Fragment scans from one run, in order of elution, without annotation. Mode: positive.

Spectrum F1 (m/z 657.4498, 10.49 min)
271.0806,100.0|273.0759,61.7|299.1119,81.6|301.1091,47.3|321.2405,66.7|337.1802,82.6|339.1831,71.0|355.1866,70.8|373.1887,88.2|375.1860,63.1

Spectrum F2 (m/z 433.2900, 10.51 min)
151.0737,100.0|170.9946,13.3|177.0886,13.4|184.9802,14.0|191.1113,13.2|221.1137,20.4|321.2047,12.7|339.2233,18.8|373.2018,13.2|433.2910,39.1

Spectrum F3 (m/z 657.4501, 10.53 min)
217.0531,45.4|271.0836,84.6|299.1148,60.2|321.2382,100.0|337.1779,51.0|339.1794,70.4|355.1806,59.9|357.1774,67.0|373.1876,92.2|655.4305,51.0

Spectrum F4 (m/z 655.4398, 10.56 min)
215.0565,100.0|271.0837,84.1|299.1155,40.8|321.2353,33.3|339.1779,41.3|353.1779,33.2|355.1785,68.5|371.1862,38.8|373.1872,42.0|653.4284,50.9

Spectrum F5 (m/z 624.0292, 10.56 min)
321.2386,10.9|322.2420,4.7|323.2514,4.2|393.9717,3.1|413.9758,2.8|455.9884,3.1|477.9879,4.2|540.0056,13.7|558.0142,3.6|622.0286,100.0

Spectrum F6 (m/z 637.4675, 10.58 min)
321.2352,22.3|337.2029,73.0|338.2081,22.3|339.2179,32.8|343.2224,23.2|355.2143,100.0|356.2165,30.8|357.2269,38.4|373.2260,26.1|637.4625,23.1

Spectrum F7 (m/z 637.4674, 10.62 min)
337.2035,86.5|338.2083,11.0|339.2212,14.3|355.2133,100.0|356.2147,14.5|357.2280,21.3|373.2238,30.6|375.2427,13.3|635.4552,10.1|637.4656,16.1

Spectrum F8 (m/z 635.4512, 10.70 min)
321.2363,91.7|337.2030,85.4|338.2056,29.7|355.2119,100.0|356.2141,42.1|373.2224,57.4|633.4206,31.4|633.4290,27.2|633.4533,22.8|635.4567,37.3

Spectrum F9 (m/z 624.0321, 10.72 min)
321.2385,3.2|393.9689,2.2|413.9739,2.0|455.9863,2.2|475.9927,3.0|477.9869,4.9|540.0054,11.5|558.0148,3.4|622.0286,100.0|624.0337,2.3

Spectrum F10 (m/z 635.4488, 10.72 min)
321.2391,59.5|322.2418,29.1|333.2332,32.9|334.2397,23.9|335.2506,19.2|337.2057,69.3|355.2134,100.0|373.2251,35.1|633.4685,19.3|635.4579,35.9

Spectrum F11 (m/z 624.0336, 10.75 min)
321.2361,2.5|393.9708,2.8|413.9756,2.6|455.9853,3.1|475.9926,3.5|477.9881,4.5|540.0037,12.7|558.0150,4.5|622.0288,100.0|624.0317,3.1

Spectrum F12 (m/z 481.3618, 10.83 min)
166.0930,12.0|175.1402,13.7|255.1284,11.0|321.2656,14.1|323.2494,15.9|397.3000,13.7|452.3476,11.8|465.3304,15.3|479.3527,26.5|481.3629,100.0

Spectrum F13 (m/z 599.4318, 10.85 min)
317.1764,2.4|319.1933,76.8|320.1955,19.2|321.1983,4.2|321.2231,4.3|337.2039,100.0|338.2067,17.3|339.2060,2.3|355.2138,6.4|357.2513,2.8

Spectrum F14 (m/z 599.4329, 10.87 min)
319.1935,86.1|320.1957,19.4|321.2024,3.0|337.2033,100.0|338.2069,21.2|339.2112,3.1|355.2146,6.5|356.2186,3.0|597.3970,2.3|599.4253,4.8

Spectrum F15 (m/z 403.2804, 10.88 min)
117.9638,6.5|120.9755,6.7|139.1210,6.7|150.0701,6.7|151.0744,19.5|311.9516,6.6|319.1922,74.7|337.2042,54.4|401.2643,18.1|403.2811,100.0

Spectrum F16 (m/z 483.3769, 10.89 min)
131.0834,7.6|189.1586,7.6|319.2024,8.1|321.2274,7.4|337.2041,8.2|355.2303,8.5|451.3445,13.7|453.3751,12.6|481.3612,77.6|483.3774,100.0

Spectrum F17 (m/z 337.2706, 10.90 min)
140.9843,46.7|140.9989,32.7|143.0011,31.2|152.9923,47.7|153.0201,38.6|170.9957,36.9|172.9894,34.9|185.0105,59.8|319.1942,73.3|337.2671,100.0

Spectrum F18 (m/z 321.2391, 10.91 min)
120.0819,20.6|147.1225,18.2|154.0309,24.6|155.0452,17.5|189.1640,23.4|203.1767,19.1|263.2387,21.5|277.2125,19.1|319.1962,100.0|321.2368,81.6

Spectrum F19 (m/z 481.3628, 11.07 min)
131.0831,10.7|224.0826,11.8|259.1045,10.8|264.1068,11.0|325.2131,12.0|374.2455,10.5|453.3596,12.9|479.3535,15.7|479.4265,10.8|481.3597,100.0

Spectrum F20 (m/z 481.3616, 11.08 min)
167.0448,9.5|189.1229,8.2|211.1746,8.2|223.0597,14.8|319.1948,13.3|337.2708,8.7|357.2136,8.9|398.3213,8.0|479.3461,8.2|481.3623,100.0

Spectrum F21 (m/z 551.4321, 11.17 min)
295.1926,73.9|313.2024,100.0|314.2068,20.3|331.2143,66.6|332.2142,14.3|485.3789,14.1|523.2759,21.8|549.2527,16.0|549.3437,14.7|549.4335,15.7

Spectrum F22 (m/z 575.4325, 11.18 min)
285.2187,17.2|317.1750,31.9|319.1936,100.0|320.1991,20.2|331.2106,17.2|335.1821,20.2|337.2031,99.4|338.2046,28.5|355.2163,19.3|573.4099,39.1

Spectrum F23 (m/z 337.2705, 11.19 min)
184.9847,11.8|185.0089,13.0|295.1939,80.8|296.1961,20.5|313.2042,100.0|314.2039,21.1|331.2128,73.6|332.2175,12.6|335.2555,59.4|337.2705,51.7

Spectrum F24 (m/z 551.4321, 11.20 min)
243.2009,14.2|257.2448,17.3|285.2245,14.1|294.7210,14.3|295.1914,71.9|313.2023,100.0|331.2156,62.9|332.2177,26.3|549.2474,23.0|549.3676,15.2

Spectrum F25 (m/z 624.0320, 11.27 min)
393.9691,2.9|413.9793,2.6|475.9952,3.5|477.9890,5.2|540.0046,13.5|558.0164,4.1|622.0280,100.0|624.0328,3.4

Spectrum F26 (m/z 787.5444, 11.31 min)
180.1053,11.3|280.0927,10.5|313.2201,13.9|337.1648,10.7|371.1591,12.6|388.1467,10.7|477.3148,13.4|489.3045,12.4|507.2102,16.8|787.5399,100.0

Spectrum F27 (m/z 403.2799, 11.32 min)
137.0591,100.0|138.0627,23.1|151.0724,14.1|164.0812,14.1|177.0912,38.8|178.0966,14.9|191.1038,11.3|319.1930,13.5|337.1987,18.8|403.2838,12.0

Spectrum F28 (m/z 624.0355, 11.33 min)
393.9690,3.0|455.9852,2.7|475.9931,2.8|477.9873,4.7|540.0057,10.8|558.0166,3.4|622.0277,100.0|624.0313,3.1

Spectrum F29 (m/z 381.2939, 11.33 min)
185.0073,23.6|295.1943,100.0|296.1945,27.2|313.2030,79.8|314.2031,21.4|319.1931,21.4|331.2145,56.7|332.2151,27.6|342.2324,24.8|360.2469,25.7

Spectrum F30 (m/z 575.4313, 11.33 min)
295.1890,18.8|319.1916,100.0|320.2022,24.1|321.2202,20.2|337.2036,90.2|338.2044,32.3|339.2137,19.7|524.7499,20.9|573.4127,26.7|575.4338,26.4

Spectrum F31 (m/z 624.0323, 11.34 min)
393.9698,2.7|455.9856,2.9|475.9931,2.8|477.9884,5.0|540.0054,12.1|558.0155,3.8|622.0287,100.0

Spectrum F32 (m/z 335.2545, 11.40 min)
150.9807,13.0|167.0215,11.3|180.9930,18.7|185.0084,11.3|196.0269,11.3|197.0202,11.6|221.0983,12.1|295.1947,12.1|331.2144,18.5|335.2523,100.0

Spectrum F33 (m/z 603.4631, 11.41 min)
319.1920,23.9|321.2093,95.3|322.2141,16.2|337.2020,9.4|338.2107,4.6|339.2176,100.0|340.2212,31.5|341.2277,4.0|357.2305,24.6|358.2279,10.3

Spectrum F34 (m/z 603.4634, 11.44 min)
319.1924,2.9|321.2079,84.2|322.2110,17.0|323.2204,3.2|339.2195,100.0|340.2228,28.1|341.2233,3.7|357.2297,26.0|358.2320,4.9|601.4333,4.8

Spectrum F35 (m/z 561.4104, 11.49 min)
109.1028,20.5|149.1324,20.9|265.2515,32.3|309.1996,29.1|311.2175,24.4|337.2347,24.5|339.2502,41.1|500.1331,19.2|559.3936,32.2|561.4049,100.0

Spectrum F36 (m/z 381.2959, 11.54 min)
156.9797,54.2|170.9946,71.0|174.9909,64.4|184.9845,55.5|185.0096,100.0|187.0046,46.2|189.0060,98.2|199.0256,96.6|201.0189,44.8|203.0214,42.5

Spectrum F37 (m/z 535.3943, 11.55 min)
247.1638,15.1|254.1439,12.1|275.1968,11.4|283.1863,100.0|284.1903,16.2|311.2181,23.9|337.2745,10.9|463.2485,12.2|507.2730,24.3|535.3968,33.7

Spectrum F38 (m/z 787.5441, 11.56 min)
175.1310,5.9|327.2187,4.4|333.0663,4.7|381.2893,5.4|395.2529,5.1|413.2671,8.7|485.3206,5.5|485.3589,7.0|785.5009,5.6|787.5480,100.0

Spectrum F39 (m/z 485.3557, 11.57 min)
171.1180,8.6|227.0975,10.7|247.2431,9.2|321.2065,22.4|322.2126,9.2|339.2221,25.2|468.3791,11.3|482.3560,12.2|483.3438,24.1|485.3578,100.0

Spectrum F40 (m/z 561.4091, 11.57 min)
181.1577,17.2|247.2353,23.1|283.1820,23.0|309.1952,16.0|311.2197,56.1|312.2284,24.0|337.2348,40.3|339.2436,28.1|559.3888,26.9|561.4085,100.0

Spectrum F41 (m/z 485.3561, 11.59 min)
152.0563,17.0|174.0909,13.8|191.1481,13.6|203.0652,15.6|321.2084,21.1|340.2142,23.1|359.2552,17.0|482.3656,15.3|483.3459,44.3|485.3511,100.0

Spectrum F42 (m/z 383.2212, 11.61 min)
142.9853,20.5|155.0179,21.5|172.9911,35.4|184.9906,21.7|186.9781,22.5|187.0037,41.9|191.0010,18.8|321.2089,18.2|339.2100,23.8|383.2181,100.0

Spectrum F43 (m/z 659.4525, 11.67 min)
170.9931,94.7|252.0795,100.0|334.1618,88.5|334.1895,90.3|336.1734,86.8|337.1766,98.2|337.2708,89.4|343.2161,85.0|365.1297,99.1|643.3932,89.4

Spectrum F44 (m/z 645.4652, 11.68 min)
321.2090,75.6|322.2079,22.1|323.2588,13.4|339.2184,100.0|340.2210,23.2|357.2224,25.3|367.2412,23.3|368.2547,13.5|643.4346,18.9|645.4664,32.0

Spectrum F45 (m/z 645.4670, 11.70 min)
235.1984,10.9|321.2095,64.5|335.2534,25.7|339.2211,100.0|340.2228,14.1|357.2255,28.3|367.2440,37.6|643.4149,14.9|643.4623,17.7|645.4583,35.5

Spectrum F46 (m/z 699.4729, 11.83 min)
250.0645,21.5|331.7454,17.8|335.2560,18.0|336.1761,20.5|337.2645,22.4|339.2178,17.3|414.2560,26.7|477.2940,19.2|509.7820,27.4|699.4701,100.0

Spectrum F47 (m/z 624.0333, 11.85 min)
331.9544,2.5|393.9709,3.8|455.9858,3.6|475.9923,4.0|477.9904,5.5|540.0058,13.9|541.0063,2.8|558.0156,4.8|622.0287,100.0|624.0312,3.2

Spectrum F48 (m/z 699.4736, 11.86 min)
251.0726,6.6|265.1980,6.1|321.1866,6.1|321.2114,10.3|339.2197,8.4|340.2243,6.5|377.1492,6.4|514.8044,6.5|658.5146,8.7|699.4680,100.0

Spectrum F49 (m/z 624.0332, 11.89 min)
393.9680,3.6|413.9760,2.2|455.9860,2.7|475.9921,3.1|477.9889,5.5|540.0038,11.9|558.0154,3.9|622.0280,100.0|624.0333,2.4

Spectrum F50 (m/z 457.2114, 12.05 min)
142.0644,18.2|165.0905,7.4|194.0862,10.9|219.0884,6.7|230.0776,6.9|246.1014,100.0|247.1040,27.4|248.1127,7.7|441.1980,5.9|454.3371,5.9

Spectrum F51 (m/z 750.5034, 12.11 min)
117.0912,59.3|175.1331,72.9|314.0486,66.1|321.2363,74.6|357.2758,83.9|358.2859,69.5|457.7670,61.8|727.7077,63.5|747.1451,76.3|747.5034,100.0

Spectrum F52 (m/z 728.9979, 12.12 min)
94.0727,7.1|321.1981,9.4|355.2597,7.2|377.3542,6.5|414.3089,8.1|466.7785,6.9|482.2986,6.7|689.4199,8.9|727.4664,18.2|728.9965,100.0

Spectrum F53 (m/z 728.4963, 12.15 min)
145.1018,4.6|245.1604,4.6|255.2057,6.4|298.1788,4.9|323.1796,4.6|331.2082,8.7|356.2753,4.8|443.9363,4.9|726.7839,6.0|728.4916,100.0

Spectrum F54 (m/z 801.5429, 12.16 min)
117.0955,10.0|154.1100,7.4|172.1062,7.7|467.2558,9.0|520.5029,8.6|538.5145,12.4|539.5159,10.4|540.5181,10.3|729.0183,7.7|801.5408,100.0

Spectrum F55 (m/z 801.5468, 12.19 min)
165.0984,8.2|234.1316,9.0|264.1588,9.1|281.1933,11.1|443.2323,8.7|487.3206,9.0|491.2916,9.6|538.5098,13.5|747.3978,9.4|801.5385,100.0

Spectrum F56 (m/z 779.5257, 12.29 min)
133.0847,6.2|134.0853,6.2|186.1026,7.1|273.9648,6.6|517.2956,6.0|543.8638,7.6|554.5021,6.3|749.8857,7.3|777.2048,7.0|779.5246,100.0

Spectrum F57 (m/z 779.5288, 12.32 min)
157.1191,8.1|271.9984,5.9|337.1795,5.7|433.2807,7.0|497.3175,6.3|513.3333,5.9|522.5049,5.8|590.3185,5.7|665.9354,6.4|779.5285,100.0

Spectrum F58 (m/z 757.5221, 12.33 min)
108.0865,97.5|117.0925,84.4|157.1239,77.9|166.0919,63.1|175.1320,75.4|233.1767,100.0|280.0896,66.4|339.2916,69.6|533.3287,68.8|659.2964,63.9

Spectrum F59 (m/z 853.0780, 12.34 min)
191.1263,19.4|215.9064,12.5|249.1778,13.5|291.2185,19.6|379.2432,13.5|630.8602,12.9|678.3032,14.2|696.4952,12.9|851.5471,15.9|853.0773,100.0

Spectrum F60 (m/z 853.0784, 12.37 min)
137.1095,12.4|195.1309,14.5|421.0787,13.4|471.1095,11.8|518.4775,11.3|613.3969,11.3|621.4178,14.0|733.2853,15.9|785.1874,11.5|853.0779,100.0

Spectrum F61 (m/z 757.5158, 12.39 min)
108.0878,4.8|117.0927,4.8|161.1339,4.5|171.1023,3.2|175.1365,5.5|233.1730,3.9|505.2914,3.1|557.3219,4.5|755.5142,3.3|757.5132,100.0

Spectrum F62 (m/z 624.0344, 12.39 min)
331.9537,2.4|393.9694,3.7|413.9763,2.2|455.9849,3.0|475.9926,3.8|477.9865,4.5|540.0024,10.9|558.0146,4.7|622.0278,100.0|624.0316,3.2

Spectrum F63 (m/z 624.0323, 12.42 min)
393.9675,3.1|413.9767,2.1|415.9718,2.2|455.9868,2.7|475.9908,2.9|477.9890,4.1|540.0035,13.3|558.0166,5.1|622.0284,100.0|624.0341,3.1

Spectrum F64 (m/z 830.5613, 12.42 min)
184.0692,9.5|186.1216,7.7|197.1115,11.5|252.8764,7.8|289.2054,8.4|346.6591,7.6|426.7128,7.4|692.5062,7.9|710.4890,8.7|830.5607,100.0

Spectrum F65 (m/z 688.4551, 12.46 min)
195.0032,21.0|280.2995,16.1|321.2489,15.5|345.2230,15.2|355.2609,16.3|366.2069,16.1|564.4396,16.1|664.4421,15.7|686.4785,26.5|688.4529,100.0

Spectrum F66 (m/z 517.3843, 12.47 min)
131.0761,14.8|146.0376,13.7|193.0239,15.7|207.0164,14.1|247.0462,18.8|339.0974,12.2|370.6995,12.8|482.0890,11.9|511.3336,12.6|517.3862,100.0

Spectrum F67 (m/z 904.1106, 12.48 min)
117.0904,16.1|337.2711,11.2|371.2170,13.6|439.1189,9.6|481.8050,12.5|502.5465,12.0|512.4053,10.7|557.5527,11.9|607.4365,11.4|904.1088,100.0

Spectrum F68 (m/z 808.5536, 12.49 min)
108.0870,7.6|166.1279,7.5|207.9997,8.6|208.1318,7.8|331.2220,8.7|418.7544,7.7|505.3210,9.3|552.5374,11.9|675.1039,8.5|808.5485,100.0

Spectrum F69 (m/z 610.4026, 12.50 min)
158.0533,16.2|174.0700,13.9|176.0528,14.1|243.1112,15.1|435.2614,13.9|493.2840,17.4|535.3162,15.9|607.2825,13.5|608.7495,13.5|610.4007,100.0

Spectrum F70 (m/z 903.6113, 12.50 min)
175.1377,23.1|188.0763,13.9|259.2041,13.4|271.1099,15.8|330.7062,13.7|527.7363,13.7|632.4760,16.6|662.9708,15.8|888.4926,15.6|903.6119,100.0

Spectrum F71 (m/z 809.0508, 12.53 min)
185.9644,6.0|188.1009,6.5|300.1583,6.0|344.8610,6.1|529.8143,6.9|552.5285,10.7|665.4500,6.1|805.2037,6.3|807.5295,6.0|809.0560,100.0

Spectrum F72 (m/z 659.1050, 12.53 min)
133.0838,15.7|165.0754,14.9|175.0667,24.4|291.2084,15.5|305.1635,16.9|361.2161,20.6|633.4347,15.7|642.0473,14.9|655.9349,20.8|659.1003,100.0

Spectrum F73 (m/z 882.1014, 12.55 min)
157.1241,9.3|175.1392,8.5|249.1624,7.4|495.1991,7.3|580.7600,7.8|775.8364,7.6|825.8600,12.1|834.2026,8.4|879.4813,9.5|882.1010,100.0

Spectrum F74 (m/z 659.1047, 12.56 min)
108.0886,35.7|117.0920,36.9|144.0753,17.3|157.0966,17.3|357.2763,22.2|364.2295,16.8|373.2292,17.5|409.7623,17.5|602.6116,18.0|659.1025,100.0

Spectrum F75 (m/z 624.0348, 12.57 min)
331.9526,2.1|393.9694,4.8|413.9768,2.4|455.9893,2.9|475.9916,4.5|477.9881,5.4|540.0046,14.8|558.0139,4.5|622.0288,100.0|624.0323,3.1

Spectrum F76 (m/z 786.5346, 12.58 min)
117.0918,10.0|234.1712,4.4|371.2440,5.0|505.3230,4.3|563.3756,5.5|603.5189,4.9|605.5194,4.1|620.4069,4.4|698.9268,4.6|786.5337,100.0

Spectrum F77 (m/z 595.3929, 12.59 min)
180.1020,37.7|347.1932,31.3|380.2673,37.0|443.0396,27.0|447.7648,25.6|455.1098,26.0|470.2669,49.1|471.2612,33.1|571.6829,25.3|595.3933,100.0

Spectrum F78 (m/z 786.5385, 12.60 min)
117.0891,4.7|157.1006,4.9|157.1215,5.4|175.1292,5.0|184.0719,4.7|186.1253,4.2|447.2981,6.3|605.5488,5.9|622.4210,4.0|786.5361,100.0

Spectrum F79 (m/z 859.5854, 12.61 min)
108.0886,10.0|146.9078,9.8|154.1100,9.7|168.1038,10.5|173.1391,9.8|175.1341,12.5|186.1238,11.2|505.3378,10.7|696.4611,9.4|859.5834,100.0

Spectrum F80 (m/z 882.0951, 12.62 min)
117.0927,21.0|133.0931,15.2|270.0884,13.1|447.2932,16.3|529.4064,13.3|704.7262,16.0|738.4417,13.8|829.9022,14.8|880.5678,17.7|882.1016,100.0

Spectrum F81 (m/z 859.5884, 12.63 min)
157.1204,8.8|233.1710,8.7|419.2635,6.0|435.2405,6.1|593.3994,7.2|621.4127,9.2|633.3270,6.4|678.7905,6.2|786.5212,6.1|859.5846,100.0

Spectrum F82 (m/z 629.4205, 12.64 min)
108.0844,25.9|115.0892,21.8|166.1279,19.5|186.1230,29.1|233.1699,30.3|384.3218,21.5|595.7809,17.8|626.4188,23.2|627.4517,17.4|629.4172,100.0

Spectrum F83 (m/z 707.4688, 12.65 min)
117.0885,41.7|184.0728,41.4|319.1478,21.8|340.3188,25.5|433.2913,25.5|495.2961,21.8|527.3293,22.4|566.5435,47.6|622.0286,26.7|707.4735,100.0

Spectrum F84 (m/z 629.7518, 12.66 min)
108.0838,20.9|115.0863,17.7|174.0726,23.1|261.1328,20.1|313.1948,14.9|319.1649,15.2|435.2552,16.5|627.7224,16.2|627.8832,23.3|629.7491,100.0

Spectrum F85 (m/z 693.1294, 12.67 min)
117.0891,18.3|175.1261,18.5|389.2542,19.6|396.2505,15.7|552.5322,24.0|553.5400,17.7|575.3671,15.8|605.4041,19.3|690.4542,17.7|693.1246,100.0

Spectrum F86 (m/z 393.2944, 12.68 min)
101.0720,10.7|115.9638,10.9|149.0278,10.7|217.0455,11.9|235.0491,11.4|252.0891,9.7|281.1699,17.7|310.7316,9.9|350.2757,10.9|393.2957,100.0

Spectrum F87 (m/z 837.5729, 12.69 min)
115.0736,8.9|117.0909,9.7|244.1705,6.4|309.2319,6.4|787.6882,6.8|834.2055,10.3|834.8589,12.3|835.1941,7.9|835.5833,6.4|837.5685,100.0

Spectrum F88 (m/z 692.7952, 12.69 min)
108.0855,10.1|117.0890,14.9|157.1190,13.9|175.1383,15.6|447.2902,12.1|500.8036,11.1|524.5117,12.1|534.5226,11.4|552.5396,19.8|692.7933,100.0

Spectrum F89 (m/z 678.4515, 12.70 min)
117.0890,18.5|133.0876,25.2|175.1350,16.6|199.1437,19.5|499.2816,15.9|538.5165,27.3|563.1306,13.5|581.3359,17.4|604.3809,13.3|678.4451,100.0

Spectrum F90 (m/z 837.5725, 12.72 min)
108.0864,8.3|115.0777,5.2|157.1259,5.4|389.2387,5.1|550.3671,4.8|665.4787,5.4|834.2145,13.4|834.5434,7.3|835.5513,8.2|837.5714,100.0

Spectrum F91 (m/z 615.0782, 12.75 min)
133.0902,21.3|174.0700,22.1|203.2113,16.5|334.2334,16.1|389.2406,20.7|447.2946,27.1|451.2331,14.7|507.3398,19.2|553.3594,14.7|615.0754,100.0

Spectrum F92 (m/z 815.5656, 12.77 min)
115.0772,8.0|167.1272,5.2|175.1340,9.2|184.0738,6.3|326.3063,5.5|534.5336,7.1|553.5410,6.5|579.3635,5.0|766.8484,5.2|815.5555,100.0

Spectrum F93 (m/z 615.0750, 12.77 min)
175.1155,9.8|331.1985,9.8|389.2472,9.4|399.2893,14.0|467.2903,10.1|564.4017,10.4|598.3633,9.7|605.3746,9.8|612.4563,10.6|615.0765,100.0

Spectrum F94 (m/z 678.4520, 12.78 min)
139.0718,9.6|200.7787,9.3|252.0607,9.3|357.2746,17.4|358.2780,10.7|380.2400,9.9|488.4763,12.1|595.3501,9.9|623.3862,10.6|678.4500,100.0

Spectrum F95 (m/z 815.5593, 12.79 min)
108.0886,4.9|115.0746,3.6|166.1241,4.0|175.1350,4.4|184.0715,7.0|233.1732,5.0|553.5386,6.0|563.3694,4.5|812.5190,3.8|815.5540,100.0

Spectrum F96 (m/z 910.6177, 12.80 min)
117.0880,13.8|137.1283,9.6|175.1341,9.3|179.1000,9.5|695.4216,9.3|728.4382,12.9|829.0596,9.7|859.2309,10.1|908.2548,9.6|910.6180,100.0

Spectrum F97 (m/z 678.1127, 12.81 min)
245.1580,14.4|283.2607,11.3|310.2645,17.2|338.2502,11.9|355.2628,14.3|356.2648,19.3|357.2766,22.7|506.4886,11.5|654.4101,12.2|678.1135,100.0

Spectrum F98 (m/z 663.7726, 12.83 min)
117.0919,10.9|387.2303,8.1|389.2395,8.6|406.2527,7.0|435.2574,7.5|461.8029,7.6|563.3792,7.4|595.3773,7.6|622.0225,15.9|663.7721,100.0

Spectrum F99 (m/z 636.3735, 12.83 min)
151.0868,25.6|276.0498,21.0|281.0522,20.2|290.0728,21.1|467.3837,47.6|495.3752,23.5|634.0889,24.1|634.4139,21.5|634.7547,28.1|636.3774,100.0

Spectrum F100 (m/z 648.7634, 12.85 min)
99.0847,13.8|108.0874,12.0|133.0883,11.9|157.1251,11.5|173.1181,11.3|175.1320,11.6|435.2599,13.9|646.1679,13.9|647.0839,13.0|648.7631,100.0

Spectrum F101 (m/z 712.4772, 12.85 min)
98.0615,11.1|173.0945,11.6|175.1338,12.9|180.1054,11.7|432.2603,13.6|490.3154,13.2|602.6255,11.9|696.5734,12.9|709.4563,11.2|712.4705,100.0

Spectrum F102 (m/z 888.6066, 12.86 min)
208.1403,6.1|273.2078,6.5|358.9913,6.9|477.2984,9.0|567.0524,6.3|629.5660,6.1|658.7598,6.0|672.3967,8.3|733.4958,6.0|888.6013,100.0

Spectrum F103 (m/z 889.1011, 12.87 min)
117.0925,8.5|352.6990,6.8|563.3615,9.2|635.3815,7.7|658.3661,7.3|777.7321,8.3|839.2325,7.1|883.1547,7.1|887.5544,10.3|889.1047,100.0

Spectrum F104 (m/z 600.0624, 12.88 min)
157.0041,12.3|165.1263,14.3|233.0454,12.3|337.2780,11.4|463.1089,11.6|481.2276,11.6|533.3328,12.0|553.4665,12.2|598.3676,11.8|600.0600,100.0

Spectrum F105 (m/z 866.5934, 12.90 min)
108.0853,6.0|117.0902,11.8|191.7926,5.7|279.2442,5.7|447.2917,6.2|558.8079,6.1|621.4351,7.2|809.5204,7.4|864.2427,5.3|866.5938,100.0

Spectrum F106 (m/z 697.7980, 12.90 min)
175.1304,15.6|252.2686,11.8|264.2667,52.6|265.2757,19.7|282.2769,30.7|323.2556,15.6|520.4968,26.6|694.4454,15.1|695.5263,34.1|697.7958,100.0

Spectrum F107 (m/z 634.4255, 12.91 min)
175.1364,11.0|371.2435,9.8|391.2328,12.5|447.2940,10.8|449.2638,13.3|505.3267,9.4|521.3305,10.0|563.3654,14.3|582.3909,9.3|634.4235,100.0

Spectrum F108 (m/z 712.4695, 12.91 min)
168.1011,8.3|175.1350,13.3|339.2686,8.1|340.2930,11.7|368.1938,8.1|491.3067,9.8|563.3896,9.5|663.4341,9.0|710.0978,10.1|712.4711,100.0

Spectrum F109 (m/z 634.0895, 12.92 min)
108.0865,10.9|237.1621,8.2|267.1787,14.8|427.1406,8.1|437.7769,9.5|463.2844,7.8|467.3750,8.6|507.3000,8.2|631.4445,8.7|634.0871,100.0

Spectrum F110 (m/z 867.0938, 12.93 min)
166.1224,4.1|206.1410,3.9|219.1616,5.8|221.1460,3.9|287.0064,4.1|491.3332,5.0|809.5411,6.2|810.2059,5.7|865.4427,5.3|867.0926,100.0

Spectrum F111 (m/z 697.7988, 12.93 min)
233.1754,16.3|264.2645,21.9|265.2724,11.7|282.2789,12.9|313.2659,11.9|636.4309,13.5|679.4595,18.8|695.5085,16.4|696.0985,11.2|697.7949,100.0

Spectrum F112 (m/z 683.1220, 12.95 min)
115.0744,11.2|117.0920,11.4|175.1297,13.1|177.1106,13.0|447.2869,13.4|479.2812,10.4|509.5048,11.6|538.3224,10.7|539.5120,11.2|683.1194,100.0

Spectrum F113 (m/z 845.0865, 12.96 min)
108.0818,5.4|117.0909,5.3|157.1238,6.1|175.1293,8.5|367.2588,5.4|661.6141,5.9|737.4984,5.7|824.2127,5.6|842.6382,5.4|845.0789,100.0

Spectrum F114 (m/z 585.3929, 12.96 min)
117.0955,26.9|133.1008,26.1|277.2075,22.9|290.1505,18.9|378.9060,19.2|389.2378,24.7|455.9866,25.5|555.9042,21.8|558.0184,41.3|585.3864,100.0

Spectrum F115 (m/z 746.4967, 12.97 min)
117.0906,17.4|133.0893,12.6|157.1158,13.3|171.0686,13.0|184.0766,17.0|233.1671,15.2|431.2471,12.4|683.1217,15.5|744.1688,15.9|746.4869,100.0

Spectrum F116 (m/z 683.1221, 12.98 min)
255.1561,8.8|372.2349,9.2|505.3225,9.2|508.4973,15.7|509.5176,9.4|519.8246,8.0|577.3689,9.4|679.4521,9.7|681.4396,11.9|683.1228,100.0

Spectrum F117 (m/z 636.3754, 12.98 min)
151.0812,10.2|290.0682,13.3|467.3868,15.8|468.3995,10.0|548.3893,9.5|610.4090,9.2|634.0869,44.4|634.4245,100.0|634.7560,68.8|636.3738,31.2

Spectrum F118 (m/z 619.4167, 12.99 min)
331.9526,9.3|393.9692,19.4|413.9768,10.5|415.9674,13.2|455.9888,16.4|475.9920,18.5|477.9875,33.8|540.0052,100.0|558.0129,28.0|619.4131,21.2

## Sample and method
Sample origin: Homo sapiens
Mass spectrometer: maXis
Sample: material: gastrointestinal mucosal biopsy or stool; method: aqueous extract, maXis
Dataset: Human dataset
